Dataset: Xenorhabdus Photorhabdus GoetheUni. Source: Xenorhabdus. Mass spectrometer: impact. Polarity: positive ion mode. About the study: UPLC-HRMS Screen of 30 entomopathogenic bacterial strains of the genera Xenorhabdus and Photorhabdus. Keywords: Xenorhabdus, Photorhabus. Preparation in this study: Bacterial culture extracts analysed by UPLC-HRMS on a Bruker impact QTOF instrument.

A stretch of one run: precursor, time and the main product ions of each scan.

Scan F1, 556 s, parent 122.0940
BEGIN PEAKS
95.047 → 28
97.952 → 32
99.946 → 65
103.054 → 92
105.030 → 13
105.042 → 29
105.069 → 100
109.944 → 36
111.943 → 56
116.971 → 24
118.062 → 33
120.079 → 29
122.093 → 22
END PEAKS

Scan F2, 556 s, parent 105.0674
BEGIN PEAKS
95.046 → 32
103.053 → 100
105.068 → 90
END PEAKS

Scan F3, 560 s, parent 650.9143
BEGIN PEAKS
116.081 → 15
129.089 → 17
131.087 → 17
133.085 → 62
140.106 → 22
146.091 → 12
147.100 → 20
153.100 → 18
168.102 → 64
177.112 → 31
239.139 → 100
286.177 → 16
296.162 → 18
310.175 → 13
310.212 → 40
338.207 → 99
339.209 → 25
451.291 → 33
452.292 → 14
642.919 → 26
643.422 → 16
650.916 → 31
END PEAKS

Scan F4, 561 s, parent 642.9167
BEGIN PEAKS
101.057 → 27
103.073 → 30
109.074 → 24
124.077 → 42
129.091 → 24
131.087 → 42
133.085 → 100
140.069 → 29
147.100 → 22
153.100 → 36
169.097 → 20
177.111 → 47
211.108 → 29
239.141 → 28
268.165 → 24
286.176 → 20
296.159 → 37
310.175 → 27
342.242 → 25
407.219 → 26
421.284 → 20
642.918 → 54
END PEAKS

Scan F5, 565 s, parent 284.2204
BEGIN PEAKS
95.082 → 14
105.030 → 6
105.068 → 8
107.082 → 6
115.052 → 10
133.064 → 8
135.117 → 7
165.070 → 8
190.078 → 6
191.086 → 63
191.911 → 6
192.092 → 90
193.096 → 7
194.099 → 7
202.077 → 16
203.084 → 26
204.090 → 16
205.103 → 13
219.079 → 12
220.088 → 100
221.092 → 21
235.113 → 10
END PEAKS

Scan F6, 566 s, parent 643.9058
BEGIN PEAKS
112.074 → 11
133.084 → 15
140.069 → 33
140.106 → 9
168.101 → 17
183.113 → 12
211.108 → 85
225.124 → 12
268.165 → 9
282.181 → 40
286.176 → 10
296.160 → 13
296.197 → 16
310.176 → 100
311.178 → 17
324.191 → 21
409.244 → 8
423.260 → 38
424.262 → 8
437.274 → 7
536.344 → 8
643.909 → 35
END PEAKS

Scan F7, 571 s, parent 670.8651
BEGIN PEAKS
133.084 → 20
140.069 → 22
140.106 → 26
168.102 → 71
184.096 → 14
211.107 → 19
215.139 → 13
229.154 → 26
239.139 → 100
240.142 → 13
300.192 → 23
310.212 → 26
338.208 → 75
339.210 → 13
371.226 → 10
373.690 → 11
451.292 → 33
452.296 → 12
666.391 → 89
666.893 → 75
667.395 → 26
670.871 → 36
END PEAKS

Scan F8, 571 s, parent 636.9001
BEGIN PEAKS
102.065 → 5
103.074 → 4
126.054 → 5
131.089 → 3
133.085 → 18
147.101 → 7
169.097 → 10
170.098 → 3
177.112 → 6
197.091 → 32
215.138 → 5
268.165 → 52
269.168 → 7
286.175 → 7
296.160 → 100
297.163 → 14
357.215 → 4
409.244 → 37
410.248 → 11
456.282 → 3
522.327 → 7
636.900 → 10
END PEAKS

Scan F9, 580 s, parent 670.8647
BEGIN PEAKS
140.070 → 7
168.102 → 11
170.081 → 20
198.076 → 57
199.078 → 7
211.108 → 10
215.139 → 7
239.138 → 10
241.118 → 13
269.113 → 100
270.116 → 12
286.175 → 11
338.206 → 7
340.186 → 8
357.212 → 6
368.181 → 41
369.185 → 7
481.265 → 12
666.393 → 40
666.893 → 21
667.396 → 8
670.864 → 12
END PEAKS

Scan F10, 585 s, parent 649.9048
BEGIN PEAKS
133.084 → 34
138.091 → 44
140.069 → 22
140.106 → 30
166.086 → 98
168.102 → 100
177.113 → 15
211.109 → 17
213.158 → 16
215.138 → 17
237.123 → 78
239.138 → 84
240.144 → 15
286.177 → 16
296.196 → 13
308.196 → 21
310.178 → 12
310.212 → 32
324.190 → 14
336.191 → 59
338.206 → 40
339.208 → 15
END PEAKS

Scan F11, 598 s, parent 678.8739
BEGIN PEAKS
140.106 → 9
168.102 → 9
182.117 → 3
215.138 → 6
225.130 → 3
239.137 → 5
296.197 → 4
324.191 → 4
338.207 → 4
379.693 → 3
522.299 → 3
607.321 → 3
608.375 → 32
609.380 → 8
630.361 → 100
631.362 → 34
632.366 → 7
673.901 → 6
674.403 → 15
674.906 → 6
677.374 → 8
678.877 → 60
END PEAKS

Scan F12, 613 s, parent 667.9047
BEGIN PEAKS
138.090 → 37
140.105 → 16
166.086 → 84
168.101 → 22
227.103 → 29
237.124 → 100
238.126 → 13
239.138 → 21
308.197 → 42
309.200 → 11
326.171 → 20
336.191 → 90
337.196 → 19
338.205 → 24
352.221 → 11
354.203 → 11
439.255 → 11
449.275 → 36
656.918 → 27
657.421 → 21
665.447 → 14
667.908 → 29
END PEAKS

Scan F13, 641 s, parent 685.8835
BEGIN PEAKS
124.075 → 7
140.105 → 40
168.102 → 77
169.104 → 10
211.144 → 8
215.139 → 21
239.139 → 56
240.141 → 10
286.176 → 7
310.212 → 10
338.207 → 19
386.707 → 22
387.207 → 13
387.707 → 25
388.209 → 10
388.703 → 9
443.249 → 7
444.250 → 8
507.780 → 8
681.410 → 17
681.911 → 8
685.884 → 100
END PEAKS

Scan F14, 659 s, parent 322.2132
BEGIN PEAKS
95.083 → 15
105.067 → 47
109.062 → 13
109.102 → 12
113.040 → 15
117.090 → 15
121.099 → 15
122.094 → 12
125.092 → 12
135.116 → 14
141.128 → 12
144.083 → 20
157.079 → 17
184.167 → 12
184.889 → 31
188.881 → 14
231.039 → 16
252.881 → 12
257.082 → 15
285.268 → 14
294.210 → 13
322.212 → 100
END PEAKS

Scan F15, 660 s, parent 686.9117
BEGIN PEAKS
154.120 → 2
182.117 → 3
239.140 → 5
253.152 → 6
324.226 → 3
338.210 → 4
352.224 → 7
353.223 → 2
376.244 → 3
393.274 → 44
394.275 → 20
395.278 → 3
396.285 → 5
415.257 → 5
675.926 → 7
676.427 → 5
676.933 → 3
683.905 → 15
684.409 → 8
684.894 → 7
685.393 → 5
686.915 → 100
END PEAKS

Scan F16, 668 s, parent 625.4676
BEGIN PEAKS
322.214 → 25
323.216 → 4
324.229 → 100
325.233 → 23
326.236 → 2
END PEAKS

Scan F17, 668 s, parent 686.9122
BEGIN PEAKS
140.105 → 2
154.122 → 3
168.101 → 3
182.118 → 10
239.139 → 4
253.155 → 6
324.228 → 3
352.224 → 3
379.195 → 1
552.839 → 1
589.356 → 1
630.369 → 2
630.878 → 1
634.872 → 1
637.379 → 11
637.882 → 6
638.386 → 2
683.906 → 8
684.407 → 8
684.910 → 4
685.405 → 1
686.914 → 100
END PEAKS

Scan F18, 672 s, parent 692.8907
BEGIN PEAKS
124.077 → 9
133.083 → 9
140.069 → 8
152.071 → 10
154.123 → 24
155.123 → 9
182.117 → 41
215.139 → 17
253.154 → 29
324.225 → 10
393.711 → 9
394.215 → 10
394.712 → 25
395.710 → 10
465.261 → 9
516.289 → 10
536.311 → 9
687.914 → 12
688.419 → 40
688.920 → 21
690.894 → 8
692.894 → 100
END PEAKS

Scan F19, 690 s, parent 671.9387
BEGIN PEAKS
168.102 → 20
168.138 → 24
182.118 → 26
196.133 → 34
239.138 → 41
253.156 → 33
267.169 → 78
268.172 → 16
324.228 → 24
338.207 → 28
338.241 → 31
352.225 → 29
366.238 → 71
367.241 → 21
370.271 → 100
371.275 → 35
451.293 → 16
452.297 → 11
479.323 → 15
664.933 → 15
665.431 → 11
671.940 → 34
END PEAKS

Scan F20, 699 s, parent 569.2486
BEGIN PEAKS
119.084 → 16
120.088 → 7
123.939 → 3
129.985 → 3
133.062 → 6
133.085 → 3
158.963 → 12
186.886 → 4
195.108 → 3
220.155 → 3
226.949 → 13
256.166 → 4
262.120 → 7
263.121 → 6
326.242 → 5
341.005 → 3
414.196 → 3
430.907 → 3
435.177 → 4
547.694 → 3
548.268 → 6
569.250 → 100
END PEAKS

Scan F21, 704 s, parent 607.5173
BEGIN PEAKS
105.068 → 9
122.095 → 16
123.099 → 1
304.263 → 100
305.266 → 21
306.270 → 2
326.245 → 4
END PEAKS

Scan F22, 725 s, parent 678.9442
BEGIN PEAKS
182.154 → 4
210.149 → 7
281.185 → 11
282.189 → 1
352.260 → 100
353.264 → 20
354.267 → 2
380.253 → 10
381.260 → 3
493.339 → 2
494.342 → 1
678.949 → 4
END PEAKS

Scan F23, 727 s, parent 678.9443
BEGIN PEAKS
182.153 → 28
210.149 → 64
211.151 → 8
215.139 → 5
226.950 → 4
281.185 → 100
282.188 → 14
286.176 → 6
352.260 → 31
353.261 → 7
380.254 → 86
381.258 → 26
382.260 → 4
456.282 → 5
493.340 → 29
494.340 → 9
537.353 → 4
538.854 → 3
569.360 → 4
594.396 → 3
606.422 → 6
678.947 → 38
END PEAKS

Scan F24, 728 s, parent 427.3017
BEGIN PEAKS
95.085 → 3
114.090 → 3
115.963 → 3
144.075 → 3
144.934 → 3
150.026 → 6
158.965 → 16
167.102 → 3
171.011 → 3
194.039 → 3
220.937 → 3
226.947 → 11
239.144 → 3
262.124 → 3
311.291 → 4
315.121 → 3
330.272 → 3
340.176 → 3
340.271 → 3
368.251 → 3
425.255 → 3
427.303 → 100
END PEAKS

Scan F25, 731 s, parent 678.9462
BEGIN PEAKS
158.963 → 7
182.153 → 12
195.112 → 4
197.977 → 5
210.148 → 54
216.923 → 5
226.947 → 11
262.119 → 5
281.185 → 100
282.187 → 14
283.187 → 4
286.174 → 7
338.244 → 5
352.260 → 17
353.264 → 14
380.252 → 74
381.257 → 23
487.815 → 5
493.336 → 28
494.341 → 16
593.895 → 4
678.943 → 48
END PEAKS

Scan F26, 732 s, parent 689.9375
BEGIN PEAKS
158.964 → 12
177.112 → 10
182.155 → 34
183.159 → 14
210.149 → 96
211.152 → 22
215.138 → 15
216.922 → 8
226.951 → 23
243.944 → 12
253.191 → 12
265.963 → 10
281.186 → 100
282.188 → 11
352.261 → 33
353.262 → 16
380.256 → 81
381.253 → 13
395.270 → 10
493.340 → 22
580.397 → 9
634.399 → 9
END PEAKS

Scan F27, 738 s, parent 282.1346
BEGIN PEAKS
191.087 → 6
192.093 → 14
200.083 → 6
202.077 → 6
206.087 → 6
207.092 → 12
208.098 → 8
209.105 → 4
213.096 → 4
214.099 → 15
215.106 → 16
216.113 → 5
220.089 → 11
221.105 → 4
222.115 → 46
223.120 → 10
229.122 → 22
231.121 → 15
241.123 → 6
243.120 → 12
252.126 → 100
253.130 → 6
END PEAKS

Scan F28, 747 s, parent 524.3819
BEGIN PEAKS
95.083 → 14
107.967 → 9
133.084 → 12
141.112 → 100
142.114 → 12
194.115 → 13
239.234 → 14
240.135 → 20
241.130 → 8
243.016 → 6
300.202 → 6
313.276 → 7
327.198 → 17
353.267 → 13
358.247 → 8
359.244 → 43
359.746 → 15
360.246 → 19
360.746 → 8
361.243 → 10
458.193 → 6
522.597 → 19
END PEAKS

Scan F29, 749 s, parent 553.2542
BEGIN PEAKS
108.087 → 1
111.042 → 1
112.047 → 1
119.084 → 42
120.087 → 25
121.091 → 2
129.052 → 2
133.062 → 4
134.066 → 3
135.078 → 2
158.964 → 1
226.954 → 1
263.127 → 5
264.132 → 4
265.132 → 1
397.198 → 1
398.205 → 1
412.184 → 1
419.182 → 4
532.278 → 3
533.279 → 1
553.255 → 100
END PEAKS

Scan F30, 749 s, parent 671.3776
BEGIN PEAKS
98.070 → 5
112.085 → 27
113.089 → 1
119.084 → 19
120.088 → 2
133.063 → 3
133.084 → 2
141.112 → 100
142.116 → 7
263.128 → 3
267.123 → 2
397.200 → 3
411.176 → 1
459.277 → 1
531.272 → 13
532.278 → 5
533.279 → 1
601.332 → 2
671.381 → 1
END PEAKS

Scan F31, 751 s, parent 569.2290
BEGIN PEAKS
119.093 → 5
129.987 → 5
133.087 → 8
158.963 → 10
159.969 → 4
165.090 → 4
170.099 → 4
187.129 → 4
221.204 → 4
226.951 → 31
227.069 → 4
301.210 → 7
313.272 → 5
353.266 → 6
358.127 → 6
371.225 → 13
421.143 → 4
422.142 → 4
477.167 → 9
478.172 → 9
479.172 → 7
569.229 → 100
END PEAKS

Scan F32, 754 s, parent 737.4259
BEGIN PEAKS
95.083 → 26
112.086 → 35
119.085 → 15
140.065 → 16
141.112 → 100
142.112 → 15
239.238 → 34
313.200 → 15
313.274 → 55
331.284 → 30
353.265 → 13
381.209 → 16
403.239 → 18
404.299 → 13
409.212 → 28
411.219 → 23
591.536 → 18
592.539 → 32
597.323 → 23
638.348 → 21
665.422 → 17
710.478 → 38
END PEAKS

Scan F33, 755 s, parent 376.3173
BEGIN PEAKS
98.104 → 31
105.069 → 22
109.100 → 37
118.063 → 27
122.095 → 34
124.107 → 23
127.988 → 21
128.973 → 25
131.001 → 24
148.972 → 31
166.983 → 57
170.995 → 40
173.009 → 26
190.988 → 31
208.994 → 29
241.023 → 39
313.271 → 60
314.171 → 26
315.161 → 20
329.177 → 28
358.314 → 49
376.318 → 100
END PEAKS

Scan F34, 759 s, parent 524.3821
BEGIN PEAKS
107.964 → 7
109.098 → 8
129.986 → 13
191.028 → 9
239.237 → 33
240.130 → 12
241.124 → 8
313.272 → 50
314.277 → 7
331.284 → 10
358.243 → 11
359.245 → 100
359.745 → 28
360.243 → 54
360.742 → 26
361.241 → 11
387.202 → 12
405.215 → 11
407.207 → 7
461.243 → 8
479.251 → 15
522.594 → 39
END PEAKS

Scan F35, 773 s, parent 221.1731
BEGIN PEAKS
95.049 → 20
95.069 → 21
95.084 → 21
96.936 → 100
103.052 → 84
105.067 → 55
109.061 → 20
112.953 → 23
114.946 → 54
117.976 → 28
121.061 → 25
121.100 → 61
121.980 → 23
124.943 → 45
131.998 → 24
141.935 → 33
143.958 → 21
147.957 → 27
155.971 → 35
157.985 → 33
185.118 → 25
192.095 → 40
END PEAKS

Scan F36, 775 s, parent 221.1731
BEGIN PEAKS
95.091 → 27
96.936 → 51
97.944 → 15
105.067 → 100
113.937 → 16
114.945 → 44
115.049 → 18
119.048 → 16
121.099 → 19
123.080 → 16
125.951 → 15
126.967 → 20
129.957 → 16
131.086 → 22
132.957 → 22
133.966 → 17
137.963 → 38
138.975 → 20
141.935 → 54
155.974 → 57
159.949 → 15
191.085 → 32
END PEAKS

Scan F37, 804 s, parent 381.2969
BEGIN PEAKS
95.085 → 13
96.078 → 7
105.066 → 10
107.965 → 26
112.085 → 37
130.999 → 12
141.112 → 100
142.115 → 12
145.100 → 6
151.971 → 6
158.963 → 17
177.112 → 10
184.888 → 10
192.933 → 6
198.152 → 7
227.053 → 8
245.072 → 7
247.154 → 9
378.236 → 8
378.266 → 7
379.324 → 13
381.297 → 66
END PEAKS

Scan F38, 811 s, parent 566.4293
BEGIN PEAKS
95.084 → 13
97.099 → 5
157.121 → 6
158.966 → 6
226.951 → 53
241.023 → 5
254.144 → 12
255.146 → 12
341.303 → 10
342.308 → 6
362.927 → 14
371.228 → 5
387.275 → 100
387.779 → 40
388.276 → 48
388.771 → 18
389.272 → 7
389.777 → 12
430.915 → 7
433.236 → 8
507.280 → 8
509.279 → 6
END PEAKS

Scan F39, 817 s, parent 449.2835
BEGIN PEAKS
95.082 → 5
103.074 → 4
104.990 → 4
106.948 → 5
115.072 → 4
129.053 → 4
133.084 → 18
159.037 → 4
159.066 → 5
195.120 → 5
205.991 → 4
309.192 → 4
329.243 → 13
366.107 → 5
381.297 → 100
382.300 → 24
403.277 → 7
445.335 → 4
445.366 → 12
447.344 → 4
447.379 → 4
447.410 → 5
END PEAKS

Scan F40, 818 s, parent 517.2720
BEGIN PEAKS
115.073 → 20
149.130 → 12
152.099 → 15
157.081 → 39
158.966 → 41
162.905 → 24
169.984 → 14
173.095 → 15
174.939 → 12
211.972 → 34
226.964 → 13
247.113 → 13
265.157 → 12
267.157 → 17
309.281 → 19
331.165 → 19
338.202 → 17
341.301 → 20
381.293 → 100
382.295 → 25
383.309 → 21
514.287 → 12
END PEAKS

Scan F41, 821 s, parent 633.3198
BEGIN PEAKS
111.043 → 1
119.014 → 1
119.084 → 35
120.087 → 12
129.053 → 1
133.063 → 2
134.066 → 1
135.078 → 1
159.081 → 1
177.094 → 1
200.112 → 1
226.953 → 1
263.127 → 1
293.155 → 1
499.244 → 1
580.314 → 2
581.319 → 1
601.295 → 2
602.294 → 1
612.342 → 2
613.351 → 1
633.321 → 100
END PEAKS

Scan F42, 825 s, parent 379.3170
BEGIN PEAKS
95.083 → 28
99.113 → 5
106.949 → 9
107.965 → 31
112.085 → 31
119.084 → 5
121.101 → 5
133.084 → 5
141.112 → 100
158.964 → 7
166.902 → 5
174.906 → 6
175.034 → 9
175.956 → 5
195.122 → 9
226.950 → 5
242.923 → 5
254.873 → 6
313.200 → 5
341.300 → 14
376.324 → 5
379.317 → 16
END PEAKS

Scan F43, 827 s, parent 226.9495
BEGIN PEAKS
95.085 → 18
96.936 → 100
97.941 → 23
98.943 → 20
98.959 → 14
114.110 → 12
114.948 → 31
115.946 → 14
119.969 → 15
126.966 → 23
127.974 → 22
128.960 → 15
132.959 → 14
137.965 → 35
138.966 → 22
141.937 → 22
144.966 → 12
145.097 → 13
157.982 → 13
169.941 → 15
181.097 → 17
215.104 → 12
END PEAKS

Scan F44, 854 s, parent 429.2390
BEGIN PEAKS
107.087 → 2
111.071 → 2
129.987 → 2
133.085 → 3
142.001 → 2
158.935 → 2
158.964 → 100
162.992 → 2
176.974 → 2
177.114 → 2
184.889 → 2
204.916 → 2
206.199 → 2
224.878 → 2
226.951 → 90
227.951 → 3
228.956 → 3
311.293 → 9
365.133 → 2
391.340 → 2
393.296 → 3
415.249 → 2
END PEAKS

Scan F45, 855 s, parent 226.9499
BEGIN PEAKS
96.935 → 100
97.072 → 22
97.939 → 24
98.933 → 39
106.052 → 26
111.042 → 17
114.089 → 29
114.946 → 58
117.957 → 18
124.944 → 56
126.078 → 19
126.965 → 28
131.942 → 24
134.964 → 18
137.963 → 27
138.963 → 28
141.933 → 44
142.954 → 24
144.086 → 22
155.973 → 34
181.096 → 18
182.890 → 27
END PEAKS

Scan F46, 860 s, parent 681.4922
BEGIN PEAKS
117.090 → 11
129.985 → 12
133.085 → 16
140.069 → 14
158.963 → 17
221.085 → 29
226.951 → 100
243.944 → 12
265.963 → 11
270.979 → 13
341.017 → 23
355.073 → 21
359.024 → 11
429.090 → 48
430.092 → 20
431.088 → 11
607.387 → 16
642.926 → 12
663.454 → 25
664.456 → 14
672.983 → 12
681.494 → 16
END PEAKS

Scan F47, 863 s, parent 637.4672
BEGIN PEAKS
119.084 → 5
133.083 → 4
144.078 → 3
158.963 → 14
177.112 → 6
188.102 → 2
211.205 → 2
226.951 → 100
227.954 → 2
265.963 → 4
294.937 → 4
303.095 → 2
357.263 → 4
360.320 → 2
362.926 → 33
363.930 → 3
430.915 → 16
431.919 → 3
491.335 → 5
498.897 → 4
625.405 → 2
637.468 → 10
END PEAKS

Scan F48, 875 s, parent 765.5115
BEGIN PEAKS
98.070 → 6
112.085 → 35
119.084 → 46
120.087 → 4
129.053 → 2
133.064 → 3
135.078 → 2
141.112 → 100
142.114 → 8
146.095 → 3
226.951 → 10
357.263 → 2
362.928 → 3
489.321 → 2
532.360 → 2
623.397 → 4
624.397 → 2
625.409 → 15
626.413 → 6
666.436 → 13
667.439 → 6
695.461 → 2
END PEAKS

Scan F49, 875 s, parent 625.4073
BEGIN PEAKS
107.085 → 2
111.043 → 2
119.084 → 100
120.087 → 12
129.054 → 3
129.985 → 5
133.063 → 5
133.085 → 4
135.081 → 3
144.081 → 2
158.965 → 6
197.975 → 3
216.921 → 6
226.951 → 23
242.925 → 2
265.959 → 3
267.000 → 2
269.247 → 2
281.049 → 3
341.019 → 2
355.070 → 4
356.071 → 3
END PEAKS

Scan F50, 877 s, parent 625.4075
BEGIN PEAKS
106.948 → 4
119.084 → 100
120.087 → 15
129.986 → 12
133.062 → 4
133.082 → 5
151.148 → 5
158.964 → 16
177.114 → 4
216.924 → 9
223.064 → 4
226.951 → 36
227.956 → 4
243.924 → 4
243.943 → 4
265.963 → 15
281.934 → 5
282.951 → 5
285.010 → 5
352.897 → 6
355.073 → 10
625.408 → 6
END PEAKS

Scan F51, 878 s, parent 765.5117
BEGIN PEAKS
98.069 → 4
101.069 → 14
112.085 → 28
113.088 → 3
119.084 → 28
120.087 → 4
129.052 → 4
133.063 → 4
141.112 → 100
142.114 → 6
158.964 → 9
226.951 → 32
265.962 → 5
362.926 → 13
430.915 → 12
491.338 → 3
532.367 → 4
623.392 → 5
625.409 → 13
626.414 → 5
666.432 → 12
667.440 → 5
END PEAKS

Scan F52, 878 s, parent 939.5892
BEGIN PEAKS
119.083 → 7
129.985 → 11
158.963 → 23
219.174 → 9
226.951 → 82
265.961 → 12
294.939 → 8
362.927 → 29
415.177 → 19
430.913 → 22
447.901 → 8
471.239 → 18
472.241 → 11
527.301 → 16
528.306 → 15
566.891 → 8
639.423 → 7
694.360 → 8
731.412 → 7
749.426 → 8
750.436 → 7
939.593 → 100
END PEAKS

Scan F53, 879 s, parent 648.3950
BEGIN PEAKS
112.074 → 8
119.085 → 12
129.985 → 12
133.085 → 15
142.936 → 8
158.964 → 51
164.922 → 25
174.938 → 13
226.951 → 100
227.956 → 9
232.908 → 8
242.923 → 22
243.942 → 18
304.974 → 7
311.291 → 12
362.923 → 7
378.905 → 10
379.914 → 10
388.856 → 7
645.490 → 26
646.504 → 11
648.396 → 23
END PEAKS

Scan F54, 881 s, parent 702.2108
BEGIN PEAKS
149.044 → 9
158.964 → 27
223.064 → 42
224.064 → 10
225.043 → 9
226.951 → 100
266.999 → 20
281.051 → 28
297.083 → 14
299.061 → 10
341.017 → 27
355.069 → 77
356.069 → 24
357.069 → 16
359.028 → 22
362.926 → 25
371.100 → 44
372.102 → 16
429.088 → 26
430.090 → 12
430.913 → 19
445.118 → 14
END PEAKS

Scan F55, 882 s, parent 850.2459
BEGIN PEAKS
147.064 → 6
149.043 → 8
223.064 → 24
224.064 → 6
226.952 → 14
266.998 → 14
281.050 → 30
282.052 → 8
285.008 → 7
297.082 → 11
299.061 → 20
341.018 → 24
355.069 → 100
356.071 → 31
357.067 → 19
359.028 → 13
371.101 → 54
372.102 → 18
373.098 → 8
429.089 → 24
430.090 → 9
445.120 → 23
END PEAKS

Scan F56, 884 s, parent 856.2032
BEGIN PEAKS
223.064 → 46
224.063 → 16
226.951 → 32
281.051 → 40
283.049 → 18
299.063 → 18
341.017 → 23
342.018 → 16
355.070 → 96
356.071 → 78
357.068 → 56
358.068 → 18
359.029 → 16
371.101 → 45
372.101 → 39
373.098 → 42
429.088 → 19
430.090 → 19
431.085 → 19
446.120 → 19
447.115 → 18
856.207 → 100
END PEAKS

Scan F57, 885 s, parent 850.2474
BEGIN PEAKS
149.043 → 7
223.063 → 24
226.950 → 10
266.999 → 13
281.050 → 25
282.052 → 9
285.009 → 10
297.082 → 13
299.062 → 16
341.018 → 23
355.069 → 100
356.070 → 30
357.068 → 17
359.029 → 13
371.101 → 67
372.102 → 24
373.099 → 12
429.089 → 24
430.089 → 11
431.085 → 6
445.119 → 24
446.121 → 11
END PEAKS

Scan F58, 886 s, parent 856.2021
BEGIN PEAKS
223.063 → 39
226.951 → 35
267.000 → 17
281.050 → 31
282.052 → 17
297.082 → 17
299.062 → 19
341.017 → 24
342.017 → 22
355.070 → 100
356.071 → 68
357.067 → 70
358.068 → 23
371.101 → 53
372.102 → 42
373.099 → 36
429.088 → 22
430.090 → 18
431.085 → 16
446.124 → 17
447.117 → 16
856.206 → 97
END PEAKS

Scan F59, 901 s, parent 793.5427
BEGIN PEAKS
98.070 → 6
111.042 → 3
112.085 → 27
119.084 → 30
120.087 → 2
133.063 → 8
141.112 → 100
142.115 → 7
146.095 → 3
239.237 → 5
385.294 → 4
426.320 → 2
517.351 → 6
519.367 → 3
560.394 → 5
651.426 → 10
652.428 → 3
653.438 → 3
665.441 → 4
694.466 → 21
695.469 → 10
735.492 → 3
END PEAKS

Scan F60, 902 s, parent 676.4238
BEGIN PEAKS
119.084 → 19
120.087 → 9
129.986 → 5
133.063 → 2
135.079 → 2
158.964 → 3
226.952 → 9
239.236 → 3
240.239 → 4
265.963 → 7
385.295 → 2
386.298 → 3
387.301 → 3
439.203 → 3
495.265 → 7
521.372 → 3
551.328 → 6
607.390 → 7
655.448 → 2
663.453 → 9
664.458 → 3
676.425 → 100
END PEAKS

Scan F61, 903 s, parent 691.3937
BEGIN PEAKS
119.085 → 5
129.986 → 5
158.965 → 4
216.923 → 9
226.951 → 24
227.199 → 6
265.252 → 3
265.961 → 9
311.295 → 3
313.272 → 5
314.276 → 3
341.306 → 6
342.306 → 4
352.901 → 4
362.926 → 7
420.886 → 2
430.915 → 3
619.529 → 9
620.523 → 4
686.428 → 3
687.440 → 8
691.396 → 100
END PEAKS

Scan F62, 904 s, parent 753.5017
BEGIN PEAKS
101.069 → 100
102.073 → 3
102.090 → 3
157.082 → 4
158.964 → 8
221.084 → 3
226.951 → 24
242.924 → 4
243.941 → 4
265.962 → 5
281.050 → 5
283.264 → 3
341.017 → 3
355.066 → 3
362.923 → 4
430.911 → 4
619.528 → 16
620.526 → 6
621.527 → 3
685.426 → 3
709.377 → 6
710.387 → 3
END PEAKS
